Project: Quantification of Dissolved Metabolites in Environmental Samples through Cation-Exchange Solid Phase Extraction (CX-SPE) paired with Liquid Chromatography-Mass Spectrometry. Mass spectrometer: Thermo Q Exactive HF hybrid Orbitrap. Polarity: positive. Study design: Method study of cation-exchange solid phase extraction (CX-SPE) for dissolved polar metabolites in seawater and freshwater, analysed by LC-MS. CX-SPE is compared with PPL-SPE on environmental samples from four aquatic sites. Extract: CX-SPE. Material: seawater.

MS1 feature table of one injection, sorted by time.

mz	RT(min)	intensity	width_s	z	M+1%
131.126	10.29	1.7e4	14	-	-
247.166	10.29	1.6e4	10	-	-
174.011	10.30	8.2e4	14	-	-
61.068	10.30	3.1e4	56	-	-
415.132	10.30	1.5e4	10	-	-
227.139	10.30	1.5e4	24	-	-
132.066	10.30	1.5e4	6	-	-
89.060	10.32	1.8e4	17	-	-
141.955	10.34	3.2e4	9	-	-
561.210	10.34	1.8e4	20	-	-
379.591	10.34	1.7e4	7	-	-
134.081	10.35	6.4e4	15	-	-
353.043	10.35	3.3e4	9	-	-
132.077	10.35	2.9e4	15	-	-
219.048	10.35	1.7e4	8	-	-
353.207	10.35	1.7e4	12	-	-
315.301	10.35	1.6e4	6	-	-
105.045	10.37	9.1e4	10	-	-
406.204	10.37	3.6e4	74	-	-
369.101	10.37	2.0e4	12	-	-
198.149	10.37	1.8e4	25	-	-
131.163	10.37	1.6e4	14	-	-
411.261	10.37	1.6e4	11	-	-
243.109	10.37	1.5e4	7	-	-
180.102	10.37	1.4e4	11	-	-
362.023	10.38	3.4e4	42	-	-
140.034	10.38	2.6e4	47	-	-
146.081	10.38	2.2e4	16	-	-
361.603	10.38	1.6e4	7	-	-
210.113	10.38	1.4e4	5	-	-
179.065	10.40	3.4e4	54	-	-
400.888	10.40	2.9e4	59	-	-
356.881	10.40	1.9e4	10	-	-
193.002	10.40	1.8e4	41	-	-
202.180	10.40	1.8e4	9	-	-
136.076	10.40	1.6e4	11	-	-
445.667	10.40	1.4e4	6	-	-
161.092	10.41	9.4e4	13	-	-
412.390	10.41	6.9e4	5	-	-
227.175	10.41	2.1e4	36	-	-
193.053	10.41	1.9e4	6	-	-
164.921	10.41	1.8e4	14	-	-
291.069	10.41	1.7e4	17	-	-
98.985	10.41	1.7e4	13	-	-
181.097	10.41	1.7e4	9	-	-
274.911	10.41	1.5e4	8	-	-
335.158	10.41	1.4e4	13	-	-
407.051	10.43	2.0e4	10	-	-
103.956	10.43	1.8e4	6	-	-
156.991	10.43	1.6e4	23	-	-
173.071	10.43	1.6e4	13	-	-
205.068	10.45	2.3e4	10	-	-
185.053	10.45	2.1e4	5	-	-
229.199	10.45	2.0e4	56	-	-
397.398	10.45	1.9e4	14	-	-
129.139	10.45	1.7e4	4	-	-
360.150	10.45	1.4e4	4	-	-
203.139	10.46	4.5e4	13	-	-
133.063	10.46	2.7e4	19	-	-
224.100	10.46	2.0e4	10	-	-
240.919	10.46	1.4e4	7	-	-
246.135	10.49	1.1e5	3	-	-
245.115	10.49	1.1e5	4	-	-
135.067	10.49	1.1e5	3	-	-
173.092	10.49	1.0e5	5	-	-
228.124	10.49	1.0e5	5	-	-
323.057	10.49	9.8e4	501	-	-
420.121	10.49	9.7e4	5	-	-
162.113	10.49	9.5e4	3	-	-
148.097	10.49	9.4e4	6	-	-
243.135	10.49	9.3e4	4	-	-
203.103	10.49	8.8e4	5	-	-
76.076	10.49	8.8e4	5	-	-
105.045	10.49	8.6e4	8	-	-
120.056	10.49	8.2e4	5	-	-
245.151	10.49	7.6e4	9	-	-
147.076	10.49	7.4e4	5	-	-
116.071	10.49	7.4e4	7	-	-
204.088	10.49	7.4e4	6	-	-
93.045	10.49	7.0e4	77	-	-
279.158	10.49	6.7e4	6	-	-
84.045	10.49	6.6e4	5	-	-
167.082	10.49	6.5e4	7	-	-
244.119	10.49	6.4e4	6	-	-
174.088	10.51	9.9e4	4	-	-
412.390	10.51	9.2e4	5	-	-
88.051	10.51	9.0e4	5	-	-
72.045	10.51	8.3e4	5	-	-
130.061	10.51	8.0e4	4	-	-
215.104	10.51	7.0e4	5	-	-
68.050	10.51	5.6e4	7	-	-
135.055	10.51	4.0e4	8	-	-
173.129	10.51	3.8e4	17	-	-
189.087	10.52	3.0e4	16	-	-
176.140	10.52	2.1e4	41	-	-
430.023	10.56	2.4e4	54	-	-
214.127	10.56	2.1e4	15	-	-
187.144	10.56	1.5e4	16	-	-
230.150	10.57	1.8e4	13	-	-
162.076	10.59	4.0e4	12	-	-
